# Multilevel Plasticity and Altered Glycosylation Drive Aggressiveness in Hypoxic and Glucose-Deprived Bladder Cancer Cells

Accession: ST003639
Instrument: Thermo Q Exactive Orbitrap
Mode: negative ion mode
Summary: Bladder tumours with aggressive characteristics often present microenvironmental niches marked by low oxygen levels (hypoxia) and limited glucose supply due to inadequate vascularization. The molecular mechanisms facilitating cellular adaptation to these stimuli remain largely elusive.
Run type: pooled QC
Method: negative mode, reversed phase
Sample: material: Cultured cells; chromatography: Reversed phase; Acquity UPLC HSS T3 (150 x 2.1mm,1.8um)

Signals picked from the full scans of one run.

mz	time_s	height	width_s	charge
109.0286	892	4.9e4	59	-
194.8898	892	4.7e4	25	-
115.9261	892	4.5e4	7	-
95.2821	892	4.2e4	23	-
553.2143	892	4.0e4	11	-
116.9336	893	1.6e5	35	-
269.2494	893	5.4e4	76	-
118.0200	893	3.7e4	12	-
674.4873	895	6.0e4	93	-
766.5444	895	5.5e4	20	-
285.0090	896	4.1e4	16	-
188.9354	896	3.8e4	9	-
269.8122	897	5.9e4	35	-
146.0182	899	1.2e5	32	-
135.9530	899	6.6e4	17	-
173.0816	899	4.9e4	51	-
99.0078	899	4.9e4	19	-
248.0806	899	4.8e4	15	-
112.9906	900	7.9e4	29	-
268.0060	900	7.9e4	124	-
145.0013	900	7.1e4	33	-
118.0213	900	6.5e4	27	-
700.5037	901	8.0e4	121	-
146.0159	903	6.3e4	15	-
117.0548	903	5.6e4	65	-
123.0079	903	5.4e4	8	-
297.2442	903	3.8e4	15	-
728.5348	904	1.0e5	195	-
833.6116	904	5.8e4	61	-
135.9355	904	5.0e4	27	-
103.0391	904	4.8e4	75	-
344.9580	904	4.4e4	28	-
280.9463	904	4.1e4	13	-
112.9781	905	8.4e4	27	-
771.5210	905	8.1e4	87	-
779.5635	905	8.1e4	194	-
144.9814	905	7.2e4	29	-
182.9748	905	6.8e4	27	-
182.9968	905	4.2e4	37	-
183.0036	907	7.0e4	31	-
585.4869	908	1.3e5	19	1
863.5666	908	7.3e4	100	-
87.0077	909	1.4e5	188	-
146.0180	909	8.4e4	15	-
463.3117	909	4.7e4	28	-
134.0353	909	4.0e4	5	-
98.1728	909	3.9e4	7	-
194.8898	909	3.8e4	8	-
161.0450	911	8.1e4	97	-
146.9740	911	7.8e4	43	-
199.0137	911	7.5e4	225	-
829.5808	911	3.9e4	15	-
165.0406	912	1.3e5	216	-
118.0079	912	8.1e4	27	-
158.9004	912	5.3e4	12	-
180.0160	912	4.0e4	17	-
116.9333	913	1.9e5	31	-
146.9556	913	1.3e5	15	-
248.9685	913	8.2e4	16	-
146.0054	913	6.1e4	7	-
146.9711	913	5.6e4	33	-
262.0100	913	5.5e4	25	-
248.9527	913	5.3e4	13	-
151.0142	913	5.0e4	19	-
127.0004	913	5.0e4	7	-
125.9203	913	4.7e4	12	-
248.9622	913	4.2e4	13	-
122.0320	913	3.9e4	19	-
134.9034	915	1.7e5	5	-
146.9760	915	1.3e5	5	-
134.8883	915	1.1e5	20	-
279.2338	915	1.1e5	149	-
134.8894	915	7.5e4	7	-
112.9921	915	7.4e4	11	-
115.9273	915	7.3e4	23	-
148.0255	915	6.2e4	21	-
136.9906	915	5.3e4	29	-
895.5797	915	4.3e4	17	-
124.0337	915	4.0e4	15	-
133.0149	916	9.5e4	5	-
291.9279	916	6.8e4	71	-
146.0044	916	6.4e4	31	-
307.1559	916	5.5e4	39	-
188.0323	916	4.9e4	17	-
170.0104	916	4.3e4	15	-
253.0765	916	3.7e4	8	-
119.9461	917	2.9e5	29	-
211.0488	917	2.4e5	228	-
113.9255	917	2.2e5	96	-
174.0362	917	2.2e5	35	-
156.0045	917	2.1e5	333	-
909.5538	917	1.3e5	52	1
155.0206	917	1.2e5	108	-
136.8980	917	7.6e4	21	-
149.0099	917	7.3e4	223	-
772.5290	917	7.2e4	131	-
168.9808	917	7.1e4	101	-
714.5111	917	6.9e4	61	-
161.0576	917	6.9e4	125	-
368.2430	917	6.5e4	13	-
